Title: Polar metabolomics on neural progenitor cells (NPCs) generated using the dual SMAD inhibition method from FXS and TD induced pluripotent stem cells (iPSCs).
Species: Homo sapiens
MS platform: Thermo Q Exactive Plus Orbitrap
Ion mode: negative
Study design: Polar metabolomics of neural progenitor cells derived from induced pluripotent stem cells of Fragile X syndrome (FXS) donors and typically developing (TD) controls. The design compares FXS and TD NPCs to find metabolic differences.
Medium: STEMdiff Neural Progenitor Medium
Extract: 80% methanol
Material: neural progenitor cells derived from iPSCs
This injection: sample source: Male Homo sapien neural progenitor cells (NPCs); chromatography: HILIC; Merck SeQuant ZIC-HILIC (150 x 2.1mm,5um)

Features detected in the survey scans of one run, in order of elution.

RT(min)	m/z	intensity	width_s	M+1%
0.16	117.020	3.8e5	7	-
0.16	186.041	1.3e5	6	-
0.18	129.029	1.5e5	12	-
0.32	117.020	5.2e5	7	-
0.32	131.060	1.4e5	16	-
0.44	106.036	2.0e5	13	-
0.47	117.020	6.1e5	6	-
0.47	132.029	3.2e5	7	-
0.47	146.046	2.9e5	12	-
0.47	106.043	2.8e5	16	-
0.47	216.052	1.9e5	13	-
0.47	101.982	1.9e5	10	-
0.47	131.009	1.8e5	7	-
0.47	96.019	1.7e5	6	-
0.47	147.075	1.6e5	10	-
0.47	156.041	1.5e5	13	-
0.47	175.098	1.5e5	22	-
0.47	181.072	1.4e5	13	-
0.47	215.057	1.3e5	36	-
0.47	120.032	1.3e5	14	-
0.56	181.051	1.3e5	9	-
0.56	188.082	1.3e5	19	-
0.59	152.045	1.3e6	6	-
0.59	75.007	1.1e6	88	-
0.59	117.019	1.1e6	6	-
0.59	76.003	1.0e6	6	-
0.59	115.014	9.2e5	6	-
0.59	76.987	8.6e5	6	-
0.59	97.003	7.7e5	6	-
0.59	109.003	7.6e5	6	-
0.59	85.003	7.3e5	6	-
0.59	104.024	7.2e5	6	-
0.59	137.046	6.9e5	6	-
0.59	123.030	5.2e5	6	-
0.59	239.105	5.1e5	12	-
0.59	124.014	5.0e5	4	-
0.59	84.019	4.8e5	6	-
0.59	118.003	4.7e5	7	-
0.59	72.992	4.3e5	6	-
0.59	136.014	3.8e5	14	-
0.59	178.072	3.3e5	20	-
0.59	73.015	2.9e5	16	-
0.59	217.084	2.8e5	13	-
0.59	174.041	2.8e5	12	-
0.59	129.030	2.8e5	6	-
0.59	204.052	2.6e5	6	-
0.59	207.052	2.5e5	4	-
0.59	220.084	2.4e5	6	-
0.59	112.998	2.4e5	14	-
0.59	148.070	2.4e5	7	-
0.59	112.003	2.4e5	6	-
0.59	109.998	2.3e5	4	-
0.59	176.093	2.3e5	6	-
0.59	151.025	2.3e5	6	-
0.59	226.084	2.2e5	3	-
0.59	197.057	2.1e5	13	-
0.59	186.041	2.1e5	13	-
0.59	154.025	2.0e5	4	-
0.59	153.066	2.0e5	17	-
0.59	175.025	2.0e5	10	-
0.59	201.041	1.9e5	6	-
0.59	102.018	1.9e5	7	-
0.59	145.015	1.9e5	7	-
0.59	96.032	1.8e5	4	-
0.59	148.014	1.8e5	20	-
0.59	125.054	1.8e5	12	-
0.59	108.027	1.8e5	29	-
0.59	130.050	1.7e5	30	-
0.59	209.068	1.7e5	13	-
0.59	192.041	1.7e5	4	-
0.59	174.030	1.7e5	19	-
0.59	123.038	1.7e5	22	-
0.59	221.068	1.6e5	12	-
0.59	126.066	1.6e5	13	-
0.59	178.081	1.6e5	9	-
0.59	131.060	1.6e5	12	-
0.59	192.052	1.4e5	7	-
0.59	163.069	1.4e5	26	-
0.59	223.083	1.4e5	4	-
0.59	91.039	1.3e5	13	-
0.59	228.052	1.3e5	4	-
0.59	219.052	1.3e5	6	-
0.59	174.086	1.3e5	17	-
0.68	117.019	4.2e5	7	-
0.68	155.035	3.1e5	10	-
0.68	178.072	2.0e5	10	-
0.68	96.968	1.4e5	27	-
0.68	192.088	1.4e5	9	-
0.68	152.082	1.4e5	6	-
0.68	215.068	1.3e5	9	-
0.71	172.051	3.4e5	7	-
0.71	107.049	3.0e5	47	-
0.71	172.070	2.8e5	9	-
0.71	219.088	2.0e5	9	-
0.71	213.078	1.9e5	9	-
0.71	146.046	1.7e5	9	-
0.71	170.046	1.7e5	9	-
0.71	119.043	1.6e5	9	-
0.71	131.060	1.5e5	9	-
0.71	174.041	1.4e5	9	-
0.71	127.014	1.3e5	6	-
0.71	215.105	1.3e5	9	-
0.73	132.039	1.8e5	9	-
0.85	182.963	1.4e5	20	-
0.90	103.029	1.4e5	30	-
0.90	167.045	1.3e5	10	-
0.92	136.014	3.7e5	19	-
0.92	85.003	3.4e5	17	-
0.92	129.029	2.3e5	16	-
0.92	106.036	2.1e5	10	-
0.92	126.066	1.4e5	23	-
0.92	80.024	1.3e5	9	-
0.95	104.024	5.4e5	30	-
0.95	132.029	3.3e5	16	-
0.95	85.039	2.2e5	42	-
0.95	101.034	1.5e5	49	-
0.97	74.023	1.1e6	33	-
0.97	117.020	8.5e5	14	-
0.97	98.035	7.2e5	39	-
0.97	97.003	6.5e5	40	-
0.97	115.014	6.3e5	10	-
0.97	76.987	6.2e5	17	-
0.97	109.003	5.3e5	16	-
0.97	137.046	5.1e5	16	-
0.97	94.040	4.5e5	19	-
0.97	79.029	4.4e5	16	-
0.97	84.019	4.1e5	17	-
0.97	154.061	3.3e5	42	-
0.97	107.049	2.8e5	30	-
0.97	207.088	2.8e5	42	-
0.97	164.057	2.6e5	17	-
0.97	182.056	2.3e5	16	-
0.97	194.056	2.2e5	16	-
0.97	189.089	2.1e5	40	-
0.97	101.982	2.1e5	14	-
0.97	181.072	1.9e5	19	-
0.97	166.025	1.9e5	19	-
0.97	192.077	1.8e5	12	-
0.97	142.061	1.7e5	10	-
0.97	163.069	1.7e5	7	-
0.97	96.019	1.6e5	14	-
0.97	195.052	1.6e5	17	-
0.97	192.088	1.6e5	12	-
0.97	108.027	1.5e5	37	-
0.97	151.025	1.4e5	14	-
0.97	192.052	1.3e5	13	-
0.97	169.061	1.3e5	7	-
0.99	217.084	2.5e5	32	-
0.99	164.065	2.2e5	40	-
0.99	170.071	1.7e5	39	-
0.99	175.098	1.4e5	17	-
0.99	209.067	1.4e5	16	-
0.99	93.019	1.4e5	14	-
0.99	148.014	1.3e5	9	-
1.02	188.082	1.3e5	12	-
1.04	80.010	1.3e5	35	-
1.09	124.014	4.2e5	16	-
1.09	241.084	4.0e5	3	-
1.09	118.003	3.9e5	17	-
1.09	174.041	3.0e5	16	-
1.09	220.084	2.7e5	3	-
1.09	119.048	2.6e5	42	-
1.09	257.116	2.5e5	3	-
1.09	112.003	2.5e5	17	-
1.09	197.057	2.5e5	6	-
1.09	127.014	2.2e5	17	-
1.09	214.109	2.2e5	42	-
1.09	153.066	2.1e5	42	-
1.09	109.051	2.0e5	13	-
1.09	148.070	2.0e5	17	-
1.09	176.065	1.9e5	40	-
1.09	186.041	1.9e5	19	-
1.09	176.093	1.9e5	37	-
1.09	234.099	1.9e5	3	-
1.09	110.071	1.9e5	37	-
1.09	171.030	1.8e5	14	-
1.09	122.024	1.8e5	66	-
1.09	195.067	1.6e5	14	-
1.09	174.030	1.6e5	17	-
1.09	245.079	1.4e5	8	-
1.09	145.015	1.4e5	13	-
1.09	153.041	1.4e5	6	-
1.11	102.055	1.4e5	37	-
1.23	127.014	1.8e5	20	-
1.23	166.025	1.6e5	19	-
1.23	82.048	1.4e5	13	-
1.23	167.045	1.4e5	29	-
1.26	123.066	3.0e5	24	-
1.26	215.068	2.0e5	20	-
1.26	199.081	1.7e5	39	-
1.26	142.061	1.4e5	6	-
1.26	96.019	1.4e5	10	-
1.26	174.049	1.3e5	7	-
1.26	160.087	1.3e5	16	-
1.28	100.998	8.7e5	7	-
1.38	187.073	2.8e5	40	-
1.38	106.036	1.9e5	6	-
1.38	163.069	1.5e5	22	-
1.38	228.932	1.3e5	54	-
1.45	150.030	1.3e6	20	-
